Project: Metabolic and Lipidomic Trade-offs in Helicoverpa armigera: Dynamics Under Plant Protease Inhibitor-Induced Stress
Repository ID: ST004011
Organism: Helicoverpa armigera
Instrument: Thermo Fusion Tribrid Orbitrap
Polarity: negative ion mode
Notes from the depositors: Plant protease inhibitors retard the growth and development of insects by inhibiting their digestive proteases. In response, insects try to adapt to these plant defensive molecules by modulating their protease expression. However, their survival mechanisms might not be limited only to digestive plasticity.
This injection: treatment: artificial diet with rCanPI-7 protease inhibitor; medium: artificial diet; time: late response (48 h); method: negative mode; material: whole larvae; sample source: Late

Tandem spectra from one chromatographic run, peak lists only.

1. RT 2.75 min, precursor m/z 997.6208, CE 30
107.1173 (6)
110.0245 (6)
152.9956 (9)
256.7971 (8)
279.2332 (100)
280.2360 (71)
281.2387 (19)
320.3320 (8)
336.7249 (7)
408.2943 (8)
476.2784 (14)
477.2835 (20)
478.2849 (20)
696.3544 (7)

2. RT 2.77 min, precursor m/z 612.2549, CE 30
112.9854 (2)
152.9956 (3)
196.0382 (4)
214.0488 (3)
279.2331 (100)
476.2784 (44)
486.2857 (4)
544.2657 (5)

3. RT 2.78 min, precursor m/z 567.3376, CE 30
100.9334 (14)
139.9343 (4)
150.1250 (4)
213.9005 (4)
249.9605 (4)
279.2334 (41)
280.2364 (100)
281.2394 (61)
282.2420 (49)
329.0345 (5)
486.2868 (14)
505.3127 (4)
507.3184 (19)
522.7988 (4)

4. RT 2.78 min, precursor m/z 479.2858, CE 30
76.8729 (3)
96.9694 (5)
177.9738 (3)
198.0428 (4)
214.0489 (4)
239.2041 (4)
251.1759 (4)
279.2333 (31)
280.2365 (100)
281.2382 (53)
282.2419 (79)

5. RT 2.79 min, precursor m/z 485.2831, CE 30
485.2008 (1)
485.2173 (1)
485.2831 (100)
485.3665 (1)

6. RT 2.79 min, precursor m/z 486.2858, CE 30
486.2027 (1)
486.2862 (100)
486.3693 (1)

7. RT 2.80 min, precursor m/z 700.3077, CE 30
112.9855 (100)
184.0145 (2)
279.2336 (6)
324.1476 (2)
405.3822 (2)
504.3105 (3)

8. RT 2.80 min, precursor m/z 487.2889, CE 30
102.0142 (1)
142.0960 (1)
152.9681 (1)
153.9156 (1)
270.9251 (1)
327.3321 (1)
381.0124 (1)
406.7249 (1)
406.8054 (1)
406.8387 (1)
487.2892 (100)

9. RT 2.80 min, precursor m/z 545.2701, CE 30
152.9953 (4)
163.0764 (10)
196.0381 (3)
279.2331 (34)
280.2365 (100)
477.2820 (17)

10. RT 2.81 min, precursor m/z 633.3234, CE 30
78.0964 (3)
86.9500 (4)
112.9856 (100)
113.9886 (11)
161.1489 (4)
279.2344 (4)
280.2369 (7)
306.0117 (3)
483.3320 (4)
485.1208 (3)
485.2827 (6)
530.2560 (4)
591.4379 (3)

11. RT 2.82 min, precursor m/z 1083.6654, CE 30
213.2003 (4)
279.2330 (100)
305.2378 (5)
386.1503 (5)
397.1922 (7)
504.3096 (56)
675.9650 (6)
740.7331 (5)

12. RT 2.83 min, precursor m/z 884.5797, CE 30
90.9955 (3)
112.9853 (5)
135.8367 (3)
137.1017 (3)
164.9454 (3)
214.0486 (4)
279.2330 (100)
297.2428 (5)
327.0388 (3)
408.6969 (4)
476.2787 (25)
672.3148 (3)

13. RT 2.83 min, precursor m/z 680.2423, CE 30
97.9285 (3)
97.9407 (3)
112.9849 (4)
196.0381 (3)
259.9337 (3)
279.2329 (100)
376.6844 (3)
388.9522 (3)
408.2925 (3)
476.2783 (54)
476.5305 (3)
544.2658 (14)
548.5335 (3)
601.9988 (3)

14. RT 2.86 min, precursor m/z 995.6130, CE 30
279.2330 (100)
407.2920 (2)
476.2786 (23)

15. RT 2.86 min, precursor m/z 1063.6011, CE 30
117.8837 (8)
152.9957 (8)
279.2332 (100)
295.6999 (8)
297.3615 (8)
306.1353 (7)
407.0555 (8)
407.2921 (11)
447.8832 (7)
476.2791 (57)
544.2636 (9)
608.1295 (7)
773.8188 (8)
1003.2394 (8)

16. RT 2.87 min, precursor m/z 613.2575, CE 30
89.1255 (5)
151.0966 (6)
152.9955 (7)
279.2328 (48)
280.2365 (100)
281.8466 (6)
477.2819 (35)

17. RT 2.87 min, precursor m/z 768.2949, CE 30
112.9855 (100)
113.9010 (6)
135.0595 (6)
180.9728 (12)
181.1140 (6)
192.9085 (5)
281.7399 (6)
407.9974 (7)
409.3695 (8)

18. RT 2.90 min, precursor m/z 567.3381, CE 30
79.9213 (11)
267.1559 (9)
279.2334 (62)
280.2365 (100)
281.2390 (78)
282.2428 (62)
397.4084 (9)
486.2860 (25)
489.9414 (9)
505.3123 (10)
507.3181 (28)

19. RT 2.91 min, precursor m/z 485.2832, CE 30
485.2006 (1)
485.2829 (100)
485.3662 (1)

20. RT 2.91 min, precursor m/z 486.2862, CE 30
173.4845 (1)
486.2863 (100)

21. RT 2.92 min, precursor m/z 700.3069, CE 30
112.9855 (100)
118.0196 (4)
118.8541 (5)
162.0125 (4)
170.0975 (4)
293.7576 (4)
316.9798 (5)
317.1415 (4)
460.0523 (4)

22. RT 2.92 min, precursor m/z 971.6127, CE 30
196.0378 (3)
214.0486 (4)
255.2328 (3)
279.2330 (100)
408.2950 (2)
476.2782 (23)

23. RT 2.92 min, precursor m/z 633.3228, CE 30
75.0531 (6)
112.9855 (100)
122.8415 (7)
280.2367 (8)
337.2584 (7)
612.1672 (7)

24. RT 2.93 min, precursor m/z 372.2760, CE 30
88.8998 (100)
89.9877 (85)
142.1412 (84)
162.0970 (84)

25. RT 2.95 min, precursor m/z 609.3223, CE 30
112.9855 (100)
113.9888 (5)
170.0202 (3)
199.1944 (2)
207.1382 (2)
256.2367 (4)
310.8588 (2)
312.8455 (2)
486.2867 (7)
543.5662 (2)

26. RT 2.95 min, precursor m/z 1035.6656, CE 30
242.0794 (3)
255.2331 (100)
480.3097 (55)

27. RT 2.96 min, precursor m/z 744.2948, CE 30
102.0502 (3)
112.9855 (100)
163.0620 (4)
180.9727 (10)
278.1552 (3)

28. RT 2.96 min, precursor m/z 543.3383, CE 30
210.2451 (2)
234.8094 (2)
255.2330 (53)
256.2365 (100)
257.2393 (50)
258.2420 (42)
295.2881 (2)
379.3153 (3)
407.2917 (35)
408.7610 (3)
408.7928 (4)
421.9666 (3)
483.3174 (13)
496.4173 (3)

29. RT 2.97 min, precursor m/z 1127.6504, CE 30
102.9786 (24)
112.9855 (100)
114.9800 (20)
255.2334 (27)
262.7932 (21)
367.9305 (22)
391.6800 (22)
405.4901 (21)
821.0813 (27)

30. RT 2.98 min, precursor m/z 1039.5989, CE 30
116.8654 (7)
152.9955 (9)
202.0393 (7)
255.2328 (9)
279.2332 (100)
407.2919 (12)
476.2784 (58)
673.7744 (7)
765.9900 (7)

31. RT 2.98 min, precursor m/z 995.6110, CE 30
75.0635 (6)
196.0379 (7)
266.3003 (7)
279.2331 (100)
321.1640 (7)
344.8430 (7)
476.2795 (22)
649.1528 (6)

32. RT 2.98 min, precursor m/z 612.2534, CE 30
112.9856 (3)
116.9284 (3)
152.9955 (4)
279.2330 (100)
282.9095 (3)
309.6844 (3)
380.1276 (3)
408.2940 (4)
422.9258 (3)
422.9580 (3)
461.9052 (3)
476.2788 (36)
485.2802 (4)
544.2654 (7)

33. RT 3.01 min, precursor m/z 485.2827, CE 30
485.2007 (1)
485.2827 (100)
485.3662 (1)

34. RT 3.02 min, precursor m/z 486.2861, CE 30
173.4901 (2)
486.2862 (100)

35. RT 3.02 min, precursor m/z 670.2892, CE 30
99.9184 (4)
146.9610 (42)
174.9560 (100)
190.9885 (4)
203.9410 (4)
248.1034 (5)
279.3341 (4)

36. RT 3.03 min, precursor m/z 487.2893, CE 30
226.2640 (2)
268.8971 (2)
391.7674 (3)
487.2893 (100)

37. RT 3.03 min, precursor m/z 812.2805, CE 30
112.9855 (100)
180.9731 (16)
248.9603 (19)
350.4265 (7)
485.2807 (11)
562.1696 (8)
657.8623 (8)

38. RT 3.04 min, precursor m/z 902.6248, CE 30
107.0965 (11)
127.0518 (10)
145.0618 (11)
261.3083 (8)
383.2933 (24)
390.1768 (9)
400.3734 (9)
407.2920 (100)
458.1996 (11)
464.8347 (9)
471.9011 (9)
493.1934 (8)
525.6289 (9)
618.0049 (9)

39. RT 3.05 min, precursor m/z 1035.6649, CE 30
162.9003 (2)
172.9387 (2)
206.0956 (2)
255.1273 (2)
255.2330 (100)
480.3094 (55)
882.7123 (2)
985.2850 (2)
1007.2411 (3)

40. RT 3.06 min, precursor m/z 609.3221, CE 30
80.0576 (3)
112.9855 (100)
113.9887 (10)
116.8349 (3)
154.0962 (2)
256.2366 (6)
486.2868 (8)

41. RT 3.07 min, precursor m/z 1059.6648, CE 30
255.2326 (73)
255.9553 (13)
279.2332 (100)
283.1035 (13)
392.8578 (13)
480.3111 (47)
504.3098 (47)
537.2288 (15)
546.9415 (13)
550.1000 (14)
553.7192 (16)
678.9203 (15)
805.8862 (15)
814.0054 (14)

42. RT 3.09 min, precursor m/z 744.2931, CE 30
95.8859 (3)
112.9855 (100)
121.9962 (3)
180.9729 (13)
309.1887 (3)
332.0000 (4)
406.7626 (4)
406.7973 (4)
406.8649 (4)
435.0283 (4)

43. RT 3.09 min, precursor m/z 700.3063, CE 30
112.9855 (100)
461.7064 (8)
508.0613 (7)
515.9451 (6)
582.8986 (7)
618.1462 (6)
655.6392 (7)

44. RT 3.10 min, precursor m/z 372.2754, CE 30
124.9247 (77)
132.1770 (93)
137.9176 (88)
145.9311 (98)
196.0285 (100)
213.7615 (91)
321.1945 (86)

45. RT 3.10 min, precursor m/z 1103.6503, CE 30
77.9000 (26)
88.8661 (29)
91.8640 (24)
112.9853 (100)
132.1224 (27)
156.0055 (30)
349.0789 (26)
409.0128 (42)
1011.1000 (28)

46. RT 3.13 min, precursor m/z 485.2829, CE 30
485.2003 (1)
485.2828 (100)
485.3474 (1)
485.3658 (1)

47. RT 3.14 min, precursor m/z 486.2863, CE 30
173.4896 (2)
486.2862 (100)

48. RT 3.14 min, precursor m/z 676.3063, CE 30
80.0326 (2)
112.9855 (100)
116.0072 (2)
130.8922 (2)
252.9707 (2)
255.2330 (6)
379.2675 (2)
424.7483 (2)
501.6655 (2)
537.9489 (2)

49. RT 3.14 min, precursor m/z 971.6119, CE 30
125.9236 (6)
155.8878 (7)
279.2329 (100)
383.2915 (9)
476.2790 (24)
483.7868 (7)
777.7181 (7)
876.2418 (7)
879.6818 (8)

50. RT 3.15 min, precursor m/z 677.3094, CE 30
112.9856 (100)
113.9887 (10)
204.1933 (8)
273.7453 (9)
275.1947 (8)
296.2244 (8)
350.2205 (9)
408.1689 (9)
409.0968 (9)
409.1273 (11)
647.3452 (10)
667.7980 (9)

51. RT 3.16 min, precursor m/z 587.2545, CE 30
148.8111 (4)
148.8170 (4)
148.8229 (5)
148.8283 (7)
148.8355 (9)
148.8410 (5)
148.8468 (5)
148.8526 (3)
148.8585 (3)
365.2808 (4)
383.2917 (100)
405.2737 (3)
451.2778 (3)
587.2596 (3)

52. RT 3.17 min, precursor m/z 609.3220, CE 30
78.0175 (6)
112.9855 (100)
113.9885 (8)
129.0551 (7)
167.9271 (6)
263.2257 (6)
437.1570 (7)
486.2870 (22)

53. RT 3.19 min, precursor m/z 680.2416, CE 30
100.9334 (32)
130.9834 (21)
148.8131 (32)
148.8230 (40)
148.8316 (100)
148.8418 (62)
148.8497 (35)
148.8598 (25)
148.8691 (23)
158.9784 (30)
279.2336 (99)
284.1184 (23)
476.2785 (63)
544.2658 (32)

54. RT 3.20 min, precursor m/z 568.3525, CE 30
242.0800 (4)
243.0839 (2)
281.2488 (89)
282.2521 (97)
283.2551 (100)
507.3302 (2)
508.3315 (19)

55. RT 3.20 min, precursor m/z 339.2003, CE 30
86.0954 (2)
277.2533 (2)
295.2636 (6)
339.1999 (100)

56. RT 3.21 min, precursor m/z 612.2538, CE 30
163.2045 (11)
209.0195 (10)
214.0484 (13)
270.2432 (12)
279.2333 (100)
281.2489 (80)
324.3048 (12)
330.3883 (12)
406.2755 (13)
411.6549 (13)
476.2803 (41)
547.3085 (11)

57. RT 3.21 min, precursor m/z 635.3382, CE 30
112.9855 (100)
113.9888 (9)
281.2497 (2)
282.2520 (2)

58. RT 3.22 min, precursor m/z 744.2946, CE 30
75.0937 (48)
112.9853 (100)
150.1788 (55)
276.8786 (43)
350.3167 (52)
480.7083 (52)
567.3990 (52)
573.5844 (52)
657.5062 (55)

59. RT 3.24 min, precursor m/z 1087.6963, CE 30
242.0797 (3)
281.2487 (100)
506.3253 (49)

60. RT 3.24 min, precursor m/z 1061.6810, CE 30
90.8715 (2)
110.8729 (3)
145.0181 (3)
145.0630 (3)
242.0802 (3)
255.2330 (67)
281.2487 (100)
283.7582 (3)
444.3574 (2)
480.3093 (58)
506.3250 (43)
579.3142 (3)
960.5485 (3)
